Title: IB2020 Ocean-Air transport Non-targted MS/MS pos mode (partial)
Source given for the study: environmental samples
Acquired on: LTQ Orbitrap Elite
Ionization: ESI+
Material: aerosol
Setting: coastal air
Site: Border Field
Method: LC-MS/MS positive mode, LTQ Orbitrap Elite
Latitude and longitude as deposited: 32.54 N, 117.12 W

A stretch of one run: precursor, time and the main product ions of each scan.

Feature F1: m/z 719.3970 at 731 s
64.9234 : 2
74.8743 : 3
102.8490 : 2
140.0323 : 2
149.9450 : 2
326.8265 : 2
355.2799 : 2
465.4234 : 2
477.3229 : 2
523.4592 : 2
523.9652 : 2
524.3733 : 2
536.7331 : 2
566.6654 : 2
639.2213 : 2
700.5668 : 2
715.3158 : 2
719.3912 : 100

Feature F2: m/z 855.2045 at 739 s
94.9776 : 5
108.8749 : 5
153.0692 : 5
169.0358 : 5
196.1327 : 4
365.9991 : 5
630.1052 : 5
855.2034 : 100

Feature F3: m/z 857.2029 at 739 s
57.9369 : 5
58.8975 : 5
58.9000 : 5
69.9616 : 6
76.9234 : 6
81.0813 : 6
94.9501 : 6
108.0874 : 6
161.8823 : 6
193.9290 : 5
256.2340 : 6
303.9537 : 5
403.0311 : 7
426.1463 : 7
550.8903 : 7
553.3927 : 6
785.6459 : 7
857.2039 : 100

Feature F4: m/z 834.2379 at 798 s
91.0567 : 28
167.0548 : 65
225.0423 : 38
239.0940 : 91
240.0957 : 20
241.0912 : 22
285.0090 : 27
299.0602 : 100
300.0621 : 45
301.0583 : 43
344.9747 : 17
355.0688 : 99
356.0692 : 42
357.0670 : 67
359.0271 : 56
360.0287 : 28
361.0237 : 31
373.0777 : 17

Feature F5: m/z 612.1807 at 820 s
91.0570 : 42
114.0731 : 9
167.0551 : 33
239.0944 : 55
240.0954 : 21
241.0917 : 27
285.0089 : 24
287.0103 : 15
299.0609 : 39
300.0616 : 19
301.0586 : 33
303.0197 : 14
355.0690 : 59
356.0698 : 41
357.0671 : 100
373.0787 : 14
375.0777 : 25
420.9927 : 19

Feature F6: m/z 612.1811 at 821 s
91.0570 : 39
167.0550 : 28
239.0944 : 55
240.0952 : 18
241.0916 : 25
285.0088 : 19
287.0102 : 17
299.0610 : 37
300.0613 : 15
301.0588 : 34
303.0195 : 11
305.0175 : 11
355.0690 : 59
356.0693 : 34
357.0669 : 100
373.0795 : 12
375.0773 : 20
420.9916 : 20

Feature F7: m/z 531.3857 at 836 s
59.9114 : 5
62.0931 : 5
75.9431 : 5
82.8737 : 5
87.9240 : 5
89.0967 : 5
89.1232 : 5
107.9520 : 6
124.9742 : 6
193.9682 : 6
236.1956 : 6
367.6952 : 6
385.1769 : 55
403.4331 : 5
404.9178 : 6
477.2431 : 6
527.9958 : 11
531.3858 : 100

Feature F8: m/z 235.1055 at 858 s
111.0532 : 17
131.9738 : 2
151.0386 : 49
217.1222 : 2
217.1582 : 2
224.9280 : 2
235.1062 : 100

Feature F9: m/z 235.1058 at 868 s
111.0532 : 19
131.9738 : 2
151.0386 : 49
217.1212 : 2
217.1585 : 2
235.1059 : 100

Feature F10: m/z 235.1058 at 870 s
111.0532 : 17
131.9732 : 2
151.0385 : 47
235.1059 : 100

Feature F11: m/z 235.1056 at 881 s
111.0530 : 16
131.9744 : 2
151.0384 : 48
217.1230 : 1
217.1591 : 2
235.1058 : 100

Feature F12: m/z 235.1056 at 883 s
111.0531 : 17
151.0385 : 47
217.1207 : 2
217.1581 : 2
235.1059 : 100

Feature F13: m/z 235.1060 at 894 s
111.0534 : 16
151.0388 : 45
217.0861 : 2
217.1232 : 1
217.1590 : 2
235.1064 : 100

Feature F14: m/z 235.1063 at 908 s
111.0534 : 18
151.0387 : 49
175.0378 : 1
175.1125 : 2
189.1633 : 1
207.1012 : 1
217.1230 : 3
217.1581 : 2
235.1063 : 100
